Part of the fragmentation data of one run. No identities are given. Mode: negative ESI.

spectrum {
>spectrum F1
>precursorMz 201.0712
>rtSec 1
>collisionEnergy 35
No.	mz	relative abundance
1	149.630	999
2	149.623	959
3	178.291	886
4	187.428	622
5	53.719	539
6	73.769	524
7	105.591	522
8	122.679	519
9	148.703	504
10	85.307	488
11	60.250	481
12	57.961	481
13	165.977	479
14	136.989	468
15	124.469	466
16	61.640	453
17	136.600	445
}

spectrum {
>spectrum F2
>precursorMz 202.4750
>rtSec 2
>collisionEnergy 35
No.	mz	relative abundance
1	99.925	999
2	59.014	454
3	116.928	289
4	141.936	162
5	100.926	135
6	160.892	131
7	159.894	80
8	66.009	41
}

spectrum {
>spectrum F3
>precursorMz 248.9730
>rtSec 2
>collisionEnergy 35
No.	mz	relative abundance
1	248.973	999
2	248.942	6
3	249.003	6
}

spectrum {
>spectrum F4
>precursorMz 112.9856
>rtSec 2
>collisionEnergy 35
No.	mz	relative abundance
1	68.996	999
}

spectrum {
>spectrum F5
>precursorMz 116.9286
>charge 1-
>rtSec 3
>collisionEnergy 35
No.	mz	relative abundance
1	99.926	999
2	116.928	872
}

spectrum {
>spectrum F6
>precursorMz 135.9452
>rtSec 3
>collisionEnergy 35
No.	mz	relative abundance
1	109.942	999
2	135.945	265
}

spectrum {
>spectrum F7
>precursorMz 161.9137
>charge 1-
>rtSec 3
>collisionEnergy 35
No.	mz	relative abundance
1	115.920	999
2	117.928	170
3	99.926	97
4	161.913	83
5	61.988	47
}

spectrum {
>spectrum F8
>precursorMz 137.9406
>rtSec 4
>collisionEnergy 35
No.	mz	relative abundance
1	111.937	999
2	137.940	277
3	108.021	41
}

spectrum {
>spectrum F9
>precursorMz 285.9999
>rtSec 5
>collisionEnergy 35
No.	mz	relative abundance
1	59.014	999
2	201.978	122
3	226.874	89
4	142.944	84
5	225.978	82
6	116.928	81
7	158.939	78
8	100.933	65
9	141.957	61
10	99.926	50
}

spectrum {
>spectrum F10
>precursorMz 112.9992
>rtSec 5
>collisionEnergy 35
No.	mz	relative abundance
1	68.995	999
}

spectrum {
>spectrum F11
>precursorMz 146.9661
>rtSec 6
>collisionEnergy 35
No.	mz	relative abundance
1	61.988	999
}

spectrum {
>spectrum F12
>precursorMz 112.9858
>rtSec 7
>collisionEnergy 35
No.	mz	relative abundance
1	68.996	999
}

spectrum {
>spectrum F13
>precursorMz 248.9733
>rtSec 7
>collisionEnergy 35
No.	mz	relative abundance
1	248.973	999
2	248.943	6
}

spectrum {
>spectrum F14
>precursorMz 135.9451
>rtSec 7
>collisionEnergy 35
No.	mz	relative abundance
1	109.942	999
2	135.945	282
}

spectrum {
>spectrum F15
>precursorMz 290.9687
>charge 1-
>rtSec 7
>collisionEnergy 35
No.	mz	relative abundance
1	61.988	999
2	59.014	135
3	142.944	76
}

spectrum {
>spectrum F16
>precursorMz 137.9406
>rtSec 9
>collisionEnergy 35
No.	mz	relative abundance
1	111.937	999
2	137.940	280
}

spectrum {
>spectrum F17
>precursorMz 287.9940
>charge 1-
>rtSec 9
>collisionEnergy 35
No.	mz	relative abundance
1	59.013	999
2	60.017	123
3	204.973	99
4	228.974	80
5	144.952	41
}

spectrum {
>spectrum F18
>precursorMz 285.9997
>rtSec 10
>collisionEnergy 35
No.	mz	relative abundance
1	59.014	999
2	201.978	125
3	225.978	81
4	116.928	70
5	226.874	64
6	141.957	62
7	142.944	62
8	158.939	61
9	100.933	48
}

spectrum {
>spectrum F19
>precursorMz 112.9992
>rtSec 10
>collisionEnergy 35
No.	mz	relative abundance
1	68.996	999
}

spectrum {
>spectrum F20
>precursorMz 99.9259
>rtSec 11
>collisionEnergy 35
No.	mz	relative abundance
1	59.014	999
2	99.925	213
3	72.993	74
}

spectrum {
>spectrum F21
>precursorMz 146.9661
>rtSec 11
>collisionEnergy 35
No.	mz	relative abundance
1	61.988	999
}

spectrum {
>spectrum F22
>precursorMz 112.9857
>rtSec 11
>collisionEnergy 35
No.	mz	relative abundance
1	68.995	999
}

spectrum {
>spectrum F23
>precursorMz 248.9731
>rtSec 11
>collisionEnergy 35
No.	mz	relative abundance
1	248.973	999
2	135.945	7
3	61.988	6
}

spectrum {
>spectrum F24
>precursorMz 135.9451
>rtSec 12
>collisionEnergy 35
No.	mz	relative abundance
1	109.942	999
2	135.945	274
}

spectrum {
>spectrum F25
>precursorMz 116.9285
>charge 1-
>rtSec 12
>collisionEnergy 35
No.	mz	relative abundance
1	100.926	999
}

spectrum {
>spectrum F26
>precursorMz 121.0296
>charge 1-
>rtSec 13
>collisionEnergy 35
No.	mz	relative abundance
1	59.014	999
2	121.029	642
3	61.018	390
4	92.026	162
5	77.054	139
6	93.034	47
}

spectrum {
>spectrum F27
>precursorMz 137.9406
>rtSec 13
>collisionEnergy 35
No.	mz	relative abundance
1	111.937	999
2	137.940	296
}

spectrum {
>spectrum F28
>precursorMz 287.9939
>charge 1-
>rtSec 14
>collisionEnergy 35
No.	mz	relative abundance
1	59.014	999
2	60.017	115
3	204.973	94
4	228.974	68
}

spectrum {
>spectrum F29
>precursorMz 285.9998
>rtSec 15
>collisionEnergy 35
No.	mz	relative abundance
1	59.014	999
2	201.978	118
3	225.978	92
4	116.928	59
5	158.939	58
6	142.944	58
7	141.957	57
8	226.874	48
}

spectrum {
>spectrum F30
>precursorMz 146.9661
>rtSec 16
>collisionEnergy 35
No.	mz	relative abundance
1	61.988	999
}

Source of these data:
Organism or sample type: Homo sapiens
Instrument: Thermo Orbitrap Fusion Lumos Tribrid
Preparation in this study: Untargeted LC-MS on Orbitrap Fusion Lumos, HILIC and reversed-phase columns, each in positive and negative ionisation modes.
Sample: material: pre-infusion CD19 CAR-T cells; clinical group: leukemia; method: HILIC negative mode; sample source: CAR-T cells; outcome: Short term responders
Project: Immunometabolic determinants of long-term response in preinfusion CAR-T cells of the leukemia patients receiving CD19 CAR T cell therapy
